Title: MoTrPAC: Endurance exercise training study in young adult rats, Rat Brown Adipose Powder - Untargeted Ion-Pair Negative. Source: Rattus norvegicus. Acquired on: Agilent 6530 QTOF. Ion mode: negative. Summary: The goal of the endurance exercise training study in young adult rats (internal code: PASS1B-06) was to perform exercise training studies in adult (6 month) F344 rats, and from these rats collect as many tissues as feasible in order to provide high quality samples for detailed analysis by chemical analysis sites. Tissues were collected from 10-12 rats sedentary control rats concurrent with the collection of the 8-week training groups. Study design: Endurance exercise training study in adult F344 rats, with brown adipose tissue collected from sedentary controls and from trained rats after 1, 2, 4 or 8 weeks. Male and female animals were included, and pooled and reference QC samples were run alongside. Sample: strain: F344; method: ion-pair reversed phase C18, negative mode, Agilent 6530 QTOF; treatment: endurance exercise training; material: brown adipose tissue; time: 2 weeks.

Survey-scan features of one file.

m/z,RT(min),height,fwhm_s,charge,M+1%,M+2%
554.984,5.66,5.5e3,6,1,54,-
557.012,5.66,5.2e3,7,-,-,-
464.033,5.66,5.0e3,5,-,-,-
359.013,5.66,4.3e3,5,-,-,-
124.008,5.66,3.9e3,6,-,-,-
481.031,5.66,3.7e3,4,-,-,-
304.065,5.66,3.6e3,4,-,-,-
115.921,5.66,3.6e3,15,-,-,-
437.048,5.66,3.5e3,6,-,-,-
762.059,5.66,3.4e3,4,1,37,60
462.033,5.66,3.4e3,6,-,-,-
639.018,5.66,3.1e3,4,-,-,-
434.994,5.66,3.1e3,6,-,-,-
540.020,5.66,3.1e3,5,-,-,-
563.035,5.66,3.1e3,4,-,-,-
381.028,5.66,3.0e3,6,-,-,-
107.037,5.66,2.8e3,4,-,-,-
414.997,5.66,2.8e3,4,-,-,-
636.987,5.66,2.7e3,6,-,-,-
510.974,5.66,2.5e3,7,-,-,-
603.048,5.66,2.1e3,4,-,-,-
538.017,5.66,2.1e3,8,-,-,-
415.990,5.66,2.1e3,5,-,-,-
521.047,5.67,8.5e3,5,1,27,-
366.015,5.67,5.8e3,8,-,-,-
668.100,5.67,4.9e3,4,-,-,-
597.032,5.67,3.8e3,5,-,-,-
135.029,5.67,3.6e3,6,-,-,-
479.955,5.67,3.4e3,6,-,-,-
669.016,5.67,3.1e3,5,-,-,-
424.079,5.67,3.0e3,5,-,-,-
552.984,5.67,2.9e3,6,-,-,-
584.102,5.67,2.8e3,4,-,-,-
760.059,5.67,2.5e3,4,-,-,-
671.108,5.67,2.4e3,4,-,-,-
686.022,5.67,2.2e3,5,-,-,-
493.018,5.69,1.0e4,6,1,20,-
496.026,5.69,7.6e3,6,-,-,-
593.030,5.69,4.4e3,5,-,-,-
232.976,5.69,4.2e3,27,-,-,-
525.045,5.69,3.5e3,6,1,30,-
575.018,5.69,2.6e3,6,-,-,-
509.033,5.69,2.5e3,5,-,-,-
521.964,5.69,2.4e3,7,-,-,-
129.020,5.71,9.4e3,16,-,-,-
498.021,5.71,4.3e3,6,-,-,-
575.937,5.71,2.4e3,6,-,-,-
181.012,5.71,2.1e3,9,-,-,-
463.939,5.71,2.1e3,6,-,-,-
99.010,5.72,7.4e3,6,-,-,-
112.989,5.72,6.7e3,6,-,-,-
449.974,5.72,6.5e3,5,-,-,-
111.009,5.72,4.0e3,7,-,-,-
100.934,5.72,3.6e3,14,-,-,-
369.007,5.72,3.4e3,5,-,-,-
499.952,5.72,3.3e3,5,-,-,-
445.977,5.72,3.2e3,7,-,-,-
330.999,5.72,3.0e3,6,-,-,-
402.946,5.72,2.8e3,5,-,-,-
175.024,5.72,2.4e3,6,-,-,-
85.030,5.72,2.2e3,6,-,-,-
352.981,5.72,2.1e3,6,-,-,-
303.953,5.74,7.8e3,9,1,25,20
363.973,5.74,7.2e3,9,1,20,-
417.949,5.74,5.6e3,7,1,28,-
595.938,5.74,4.7e3,4,-,-,-
399.939,5.74,3.9e3,6,-,-,-
365.038,5.74,3.1e3,5,-,-,-
145.014,5.74,3.0e3,6,-,-,-
202.929,5.74,2.4e3,7,-,-,-
593.946,5.74,2.4e3,8,-,-,-
286.950,5.74,2.0e3,5,-,-,-
317.969,5.76,3.9e3,7,-,-,-
288.951,5.77,2.2e3,8,-,-,-
119.036,5.79,3.8e3,10,-,-,-
103.921,5.79,3.1e3,13,-,-,-
308.100,5.82,7.6e3,6,-,-,-
102.977,5.82,5.2e3,6,-,-,-
500.126,5.82,3.0e3,4,-,-,-
489.982,5.82,3.0e3,4,-,-,-
321.964,5.82,2.4e3,9,-,-,-
437.072,5.84,5.0e3,4,-,-,-
185.014,5.84,2.2e3,5,-,-,-
455.082,5.84,2.1e3,4,-,-,-
209.032,5.86,9.6e3,9,-,-,-
447.960,5.86,9.4e3,5,-,-,-
316.036,5.86,7.8e3,6,-,-,-
383.048,5.86,5.6e3,8,-,-,-
253.052,5.86,4.7e3,5,-,-,-
228.946,5.86,4.3e3,10,-,-,-
401.058,5.86,3.4e3,9,-,-,-
483.979,5.86,2.9e3,5,-,-,-
290.947,5.86,2.8e3,7,-,-,-
466.974,5.86,2.5e3,11,-,-,-
80.966,5.86,2.1e3,4,-,-,-
419.069,5.86,2.0e3,8,-,-,-
147.031,5.87,1.0e4,10,1,8,-
87.010,5.87,7.4e3,9,-,-,-
101.026,5.87,4.7e3,6,-,-,-
582.070,5.89,7.0e3,9,1,15,-
